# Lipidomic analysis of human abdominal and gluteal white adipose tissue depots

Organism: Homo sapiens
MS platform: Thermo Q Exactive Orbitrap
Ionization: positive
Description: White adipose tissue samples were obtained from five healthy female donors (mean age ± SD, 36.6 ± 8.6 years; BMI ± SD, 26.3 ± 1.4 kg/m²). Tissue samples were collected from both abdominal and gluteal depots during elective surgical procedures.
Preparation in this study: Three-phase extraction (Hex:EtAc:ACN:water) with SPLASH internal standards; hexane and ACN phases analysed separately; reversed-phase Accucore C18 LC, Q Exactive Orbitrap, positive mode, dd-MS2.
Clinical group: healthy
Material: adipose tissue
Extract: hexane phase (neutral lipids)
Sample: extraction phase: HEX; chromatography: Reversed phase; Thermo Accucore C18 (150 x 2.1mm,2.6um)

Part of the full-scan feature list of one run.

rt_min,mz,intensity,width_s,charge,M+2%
19.19,995.728,7.2e5,13,-,-
19.19,267.196,5.2e5,44,-,-
19.19,474.307,3.5e5,18,-,-
19.24,297.243,5.8e5,42,-,-
19.28,902.812,1.0e6,13,-,-
19.28,394.353,3.6e5,37,-,-
19.32,845.963,1.3e6,16,-,-
19.37,880.740,8.1e5,16,-,-
19.54,263.237,6.1e5,37,-,-
19.59,815.653,1.1e6,11,-,-
19.59,868.686,1.1e6,18,-,-
19.63,919.717,1.7e6,31,-,-
19.63,313.274,6.4e5,52,-,-
19.72,873.608,1.8e6,18,-,-
19.72,877.790,1.7e6,37,-,-
19.72,600.508,1.6e6,21,-,-
19.76,496.445,9.7e5,21,-,-
19.76,551.505,9.1e5,26,-,-
19.80,953.758,1.7e6,13,1,-
19.89,286.238,4.0e5,31,-,-
19.93,945.711,1.7e6,18,-,-
19.93,944.718,1.1e6,16,-,-
19.93,943.719,1.1e6,18,-,-
19.93,368.425,3.2e5,23,-,-
19.93,355.285,2.9e5,23,-,-
19.98,787.679,1.2e6,21,-,-
19.98,589.521,1.0e6,13,-,-
19.98,778.731,8.1e5,13,-,-
19.98,312.363,7.5e5,31,-,-
19.98,420.333,3.2e5,16,-,-
20.02,855.686,1.8e6,10,1,-
20.02,781.712,1.8e6,8,-,-
20.02,780.709,1.8e6,13,-,-
20.02,907.706,9.2e5,16,1,-
20.02,868.690,6.7e5,16,-,-
20.02,920.720,6.1e5,21,-,-
20.02,959.731,5.7e5,13,-,-
20.02,313.144,5.2e5,18,-,-
20.02,766.694,4.8e5,16,-,-
20.06,561.489,1.6e6,26,-,-
20.06,818.726,9.2e5,29,-,-
20.06,587.505,5.2e5,16,-,-
20.06,279.232,3.9e5,31,-,-
20.06,468.390,3.8e5,16,-,-
20.06,269.211,3.7e5,31,-,-
20.11,906.794,1.4e6,16,-,-
20.11,942.814,8.7e5,13,1,-
20.11,917.757,7.4e5,10,1,-
20.11,371.316,6.0e5,13,-,-
20.11,362.226,4.0e5,18,-,-
20.15,933.716,1.4e6,13,1,-
20.15,509.458,9.8e5,13,-,-
20.15,829.669,8.5e5,16,-,-
20.15,663.454,6.2e5,29,1,-
20.15,272.259,4.8e5,42,-,-
20.20,925.728,1.6e6,10,-,-
20.20,998.751,1.0e6,10,-,-
20.20,552.412,6.9e5,29,-,-
20.20,612.556,5.9e5,47,-,-
20.20,297.243,5.1e5,26,-,-
20.20,284.332,2.9e5,16,-,-
20.24,537.489,9.9e5,21,-,-
20.24,963.818,8.2e5,16,-,-
20.24,452.323,8.0e5,37,-,-
20.37,854.764,1.2e6,29,-,-
20.46,921.728,1.6e6,11,-,-
20.55,832.745,1.4e6,11,1,-
20.59,601.439,4.1e5,18,-,-
20.72,873.943,1.1e6,11,-,-
20.72,843.689,9.8e5,21,-,-
20.72,806.726,5.9e5,18,-,-
20.76,896.717,1.4e6,34,-,-
20.76,875.624,1.3e6,45,-,-
20.76,830.761,1.0e6,29,-,-
20.76,263.238,4.2e5,32,-,-
20.81,804.746,9.6e5,21,-,-
20.81,547.473,4.9e5,11,-,-
20.90,663.455,7.2e5,37,-,-
20.94,840.784,1.5e6,13,-,-
20.94,889.878,1.3e6,21,-,-
20.94,921.726,8.4e5,24,-,-
20.94,817.671,6.8e5,16,-,-
20.94,819.727,5.5e5,21,-,-
20.94,495.441,4.7e5,13,-,-
20.98,918.836,1.1e6,16,-,-
20.98,970.843,9.9e5,10,-,-
20.98,956.776,8.0e5,10,-,-
20.98,831.764,6.0e5,16,-,-
20.98,552.412,5.3e5,37,-,-
20.98,295.227,5.2e5,53,-,-
20.98,508.386,3.7e5,24,-,-
20.98,394.354,3.6e5,24,-,-
21.03,304.300,1.2e6,47,-,-
21.03,920.775,1.0e6,18,-,-
21.03,862.971,6.2e5,16,-,-
21.07,863.679,1.3e6,10,-,-
21.07,884.807,7.3e5,18,-,-
21.07,638.572,4.3e5,26,-,-
21.11,935.729,1.8e6,16,1,-
21.11,882.792,1.4e6,47,-,-
